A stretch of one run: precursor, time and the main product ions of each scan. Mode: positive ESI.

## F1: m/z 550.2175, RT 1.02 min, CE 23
{"mz": [116.8433, 200.9560, 247.0529, 375.9239], "int": [91, 86, 100, 92]}

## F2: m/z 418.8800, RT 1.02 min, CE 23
{"mz": [55.2815, 57.7504, 59.9339, 77.1642, 102.6889, 107.6604, 165.7590, 189.4108, 202.0890, 212.2836, 392.6259], "int": [57, 55, 60, 58, 54, 58, 57, 56, 100, 54, 59]}

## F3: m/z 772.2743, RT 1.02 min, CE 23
{"mz": [102.0885, 107.1482, 152.9564, 285.8678], "int": [92, 100, 94, 91]}

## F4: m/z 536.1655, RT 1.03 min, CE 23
{"mz": [58.0084, 60.0850, 85.0617, 95.0402, 186.0182, 244.1187, 281.0508, 294.1936, 299.0620, 415.0370, 503.1074], "int": [23, 23, 27, 28, 33, 32, 42, 25, 100, 55, 56]}

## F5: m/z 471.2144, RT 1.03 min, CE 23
{"mz": [116.8797, 136.9208, 191.1855, 191.8340, 232.7541, 471.2132], "int": [19, 23, 22, 24, 22, 100]}

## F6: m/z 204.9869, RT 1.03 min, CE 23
{"mz": [88.9782, 96.8973, 176.9922, 204.9868], "int": [10, 9, 9, 100]}

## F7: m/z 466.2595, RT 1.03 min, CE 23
{"mz": [93.9725, 151.9011, 278.8193], "int": [87, 98, 100]}

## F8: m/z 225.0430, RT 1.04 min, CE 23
{"mz": [142.0831, 202.0656, 207.1000, 225.0428], "int": [26, 54, 31, 100]}

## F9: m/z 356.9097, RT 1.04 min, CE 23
{"mz": [58.0179, 112.9340, 157.9508, 218.9197, 287.0075], "int": [84, 88, 84, 79, 100]}

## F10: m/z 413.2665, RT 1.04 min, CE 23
{"mz": [56.9357, 76.1050, 133.9409, 413.2660], "int": [23, 21, 24, 100]}

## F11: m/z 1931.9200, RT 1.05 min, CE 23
{"mz": [200.5839, 223.9855, 245.5924, 258.6744, 378.0977, 429.3212, 557.3389, 600.1571, 1728.3096], "int": [84, 79, 81, 78, 90, 91, 85, 86, 100]}

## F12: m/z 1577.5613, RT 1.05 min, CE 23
{"mz": [152.3358, 173.0256, 177.5181, 202.0888, 208.7722, 228.5855, 410.6794, 501.8947, 505.6505, 938.7750, 1270.0856], "int": [59, 60, 66, 100, 59, 71, 54, 70, 68, 68, 71]}

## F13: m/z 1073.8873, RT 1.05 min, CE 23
{"mz": [188.1916, 190.7956, 202.0888, 220.7744, 243.7381, 304.8505, 471.4901, 516.0609, 981.7957], "int": [60, 58, 100, 56, 56, 58, 66, 67, 55]}

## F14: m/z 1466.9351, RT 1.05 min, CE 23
{"mz": [216.9068, 295.2832, 335.3783, 363.6938, 427.1202, 601.0234, 965.6087, 1003.7012, 1355.5205], "int": [74, 79, 76, 81, 84, 78, 93, 100, 87]}

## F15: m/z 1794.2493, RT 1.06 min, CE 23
{"mz": [164.8226, 341.3145, 543.7061, 642.1548, 798.7546, 948.5042, 1330.3545, 1662.1746, 1757.7805], "int": [74, 71, 100, 98, 73, 78, 80, 88, 82]}

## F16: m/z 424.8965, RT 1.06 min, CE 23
{"mz": [66.9355, 230.8767, 313.0864], "int": [80, 77, 100]}

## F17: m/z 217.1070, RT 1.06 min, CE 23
{"mz": [155.0701, 217.1069], "int": [24, 100]}

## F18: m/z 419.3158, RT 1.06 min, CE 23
{"mz": [65.9493, 85.9115, 128.1107, 131.0816, 179.2243, 235.2380, 242.1740, 355.0126], "int": [79, 100, 95, 82, 92, 87, 84, 86]}

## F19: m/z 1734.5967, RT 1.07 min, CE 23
{"mz": [151.2175, 155.4893, 255.0796, 320.8862, 466.4945, 511.8661, 516.8582, 816.6942], "int": [100, 83, 87, 86, 99, 93, 98, 94]}

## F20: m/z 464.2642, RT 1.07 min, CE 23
{"mz": [60.9176, 67.9617, 71.9520, 127.1294], "int": [100, 85, 85, 84]}

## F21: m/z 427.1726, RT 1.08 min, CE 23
{"mz": [61.9927, 76.1071, 112.0512, 196.9431, 203.0851, 349.7046, 378.0210, 388.4134, 403.2363, 427.1740], "int": [17, 17, 15, 14, 100, 14, 15, 14, 14, 89]}

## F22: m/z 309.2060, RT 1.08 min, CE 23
{"mz": [53.1027, 53.4103, 53.4171, 73.5353, 83.3864, 84.1770, 97.0756, 97.6691, 99.9787, 108.2135, 116.3499, 146.0992], "int": [69, 100, 73, 69, 78, 69, 65, 71, 74, 81, 68, 64]}

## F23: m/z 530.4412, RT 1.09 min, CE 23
{"mz": [61.9099, 108.9198, 411.1225, 495.3335], "int": [94, 82, 100, 95]}

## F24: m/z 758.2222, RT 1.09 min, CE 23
{"mz": [149.0451, 167.0556, 221.0847, 225.0430, 234.1476, 239.0950, 247.2195, 281.0511, 295.1026, 299.0616, 341.0182, 355.0699, 359.0288, 415.0367, 429.0887, 503.1069], "int": [11, 10, 12, 8, 5, 18, 4, 31, 7, 100, 8, 52, 33, 45, 64, 58]}

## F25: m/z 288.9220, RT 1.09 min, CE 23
{"mz": [57.0557, 90.9767, 159.1004, 171.1675, 220.9346, 283.1119], "int": [19, 65, 20, 20, 100, 20]}

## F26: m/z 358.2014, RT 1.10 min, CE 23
{"mz": [142.6338], "int": [100]}

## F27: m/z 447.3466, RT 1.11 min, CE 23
{"mz": [78.9789, 95.0466, 124.0752, 429.1461], "int": [93, 77, 100, 95]}

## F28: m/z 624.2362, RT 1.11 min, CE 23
{"mz": [105.0347, 118.9078, 148.8712, 239.0949, 295.1049, 349.0887, 358.7584, 369.1237, 388.1718, 494.7653, 616.8829], "int": [65, 57, 58, 54, 82, 56, 60, 100, 80, 71, 64]}

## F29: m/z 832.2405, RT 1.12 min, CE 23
{"mz": [221.0851, 239.0956, 281.0526, 299.0619, 355.0699, 359.0289, 365.3208, 415.0349, 429.0895, 779.0418, 811.3021], "int": [13, 14, 14, 29, 100, 10, 9, 10, 10, 8, 9]}

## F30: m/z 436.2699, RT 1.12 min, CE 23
{"mz": [105.9659, 148.1325, 180.0288, 241.1078, 285.2312, 311.8019, 428.3369], "int": [100, 95, 97, 98, 92, 89, 92]}

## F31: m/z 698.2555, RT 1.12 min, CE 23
{"mz": [92.9005, 131.8832, 175.9366, 225.1491, 239.0951, 245.0872, 295.1034, 327.0839, 369.1223], "int": [46, 48, 40, 44, 65, 42, 100, 37, 87]}

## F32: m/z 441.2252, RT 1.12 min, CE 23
{"mz": [72.0815, 137.0457, 203.0328, 253.2606, 390.1051, 441.2243], "int": [4, 4, 4, 4, 4, 100]}

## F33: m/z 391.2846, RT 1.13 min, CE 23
{"mz": [90.9431, 110.0520, 194.0406, 357.6671, 380.1744], "int": [100, 92, 93, 98, 100]}

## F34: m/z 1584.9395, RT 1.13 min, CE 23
{"mz": [186.6143, 202.0889, 210.3948, 304.2321, 529.8600, 728.8917, 901.3929, 1151.8223, 1230.4087, 1441.7139], "int": [56, 100, 52, 55, 56, 59, 64, 56, 59, 57]}

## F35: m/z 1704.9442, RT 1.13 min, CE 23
{"mz": [155.9751, 170.9794, 285.9676, 563.5530, 834.2937, 856.0975, 987.6894, 1031.7128], "int": [89, 88, 100, 87, 98, 89, 92, 88]}

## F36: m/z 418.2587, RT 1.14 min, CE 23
{"mz": [59.2578, 59.3964, 60.3858, 118.9679, 184.5215, 222.8997, 257.3597], "int": [97, 87, 80, 94, 74, 97, 100]}

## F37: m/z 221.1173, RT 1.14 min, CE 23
{"mz": [90.9766, 105.1155, 168.0463, 221.1172], "int": [27, 5, 6, 100]}

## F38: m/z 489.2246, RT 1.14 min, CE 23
{"mz": [66.0328, 92.8570, 150.1010, 189.2323, 318.2054, 418.9954, 489.2242], "int": [9, 9, 9, 9, 9, 17, 100]}

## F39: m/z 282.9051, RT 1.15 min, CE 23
{"mz": [63.3444, 91.7076, 91.7556, 96.6645, 104.2102, 202.0656], "int": [58, 65, 70, 58, 60, 100]}

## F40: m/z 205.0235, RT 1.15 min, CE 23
{"mz": [50.0683, 88.9782, 196.0287, 205.0234], "int": [10, 12, 9, 100]}

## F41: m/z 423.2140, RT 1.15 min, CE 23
{"mz": [72.0843, 256.8410, 407.7862, 423.2147], "int": [10, 8, 8, 100]}

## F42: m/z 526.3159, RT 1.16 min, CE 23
{"mz": [64.9560, 174.8890, 198.9292, 203.1201, 207.0656, 278.7828, 330.3039, 429.4933], "int": [80, 94, 84, 89, 81, 75, 82, 100]}

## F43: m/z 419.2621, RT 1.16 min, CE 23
{"mz": [66.9473, 86.0552, 86.9846, 95.9677, 103.0068], "int": [93, 100, 99, 96, 89]}

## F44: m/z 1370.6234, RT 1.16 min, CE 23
{"mz": [144.1841, 155.9279, 293.0540, 565.8647, 1075.6115, 1138.8750, 1167.0242], "int": [76, 67, 75, 72, 99, 76, 100]}

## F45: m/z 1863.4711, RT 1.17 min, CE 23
{"mz": [189.8763, 245.6117, 246.5399, 345.1094, 489.2590, 556.3312, 622.9521, 687.0878, 835.4678, 903.7949, 961.2175, 1230.2555], "int": [97, 79, 76, 78, 91, 85, 90, 95, 100, 82, 79, 84]}

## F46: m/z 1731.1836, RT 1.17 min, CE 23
{"mz": [178.5274, 193.1853, 202.0889, 214.8635, 225.6023, 242.8267, 253.3435, 258.5949, 358.4431, 693.5234, 870.1502, 1185.9717, 1722.7407], "int": [50, 60, 100, 51, 56, 51, 53, 56, 50, 49, 53, 65, 60]}

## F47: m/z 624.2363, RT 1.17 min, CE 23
{"mz": [70.9383, 116.0561, 163.0507, 241.0312], "int": [99, 95, 100, 80]}

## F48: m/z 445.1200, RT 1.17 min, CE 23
{"mz": [202.0656, 223.1857, 341.0165, 359.0283, 377.9194], "int": [82, 59, 64, 100, 53]}

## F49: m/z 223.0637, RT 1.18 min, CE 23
{"mz": [51.1911, 51.8684, 57.5467, 59.7679, 63.1743, 69.0266, 82.3063, 89.2586, 97.2303, 166.6760, 173.5762, 190.4261, 223.0637], "int": [13, 13, 14, 15, 14, 14, 18, 13, 13, 14, 14, 14, 100]}

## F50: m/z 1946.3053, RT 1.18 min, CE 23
{"mz": [463.5874, 480.7541, 709.2697, 1669.9346], "int": [90, 93, 91, 100]}

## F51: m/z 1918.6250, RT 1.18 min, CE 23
{"mz": [203.0849, 240.6853, 267.4108, 287.7780, 311.0602, 432.9991, 539.4631, 763.3062, 906.2943, 1618.9137, 1803.0216], "int": [100, 20, 21, 20, 22, 21, 20, 24, 19, 24, 23]}

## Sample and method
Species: Homo sapiens
Instrument: Thermo Orbitrap Exploris 240
Study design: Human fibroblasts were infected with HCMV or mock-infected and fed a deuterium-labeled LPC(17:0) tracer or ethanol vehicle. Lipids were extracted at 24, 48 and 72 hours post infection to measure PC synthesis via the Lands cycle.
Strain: HFF-hTERT fibroblasts
Treatment: HCMV infection (TB40/E-GFP)
Time: 24 hours post infection
Material: cultured fibroblast cells
Sample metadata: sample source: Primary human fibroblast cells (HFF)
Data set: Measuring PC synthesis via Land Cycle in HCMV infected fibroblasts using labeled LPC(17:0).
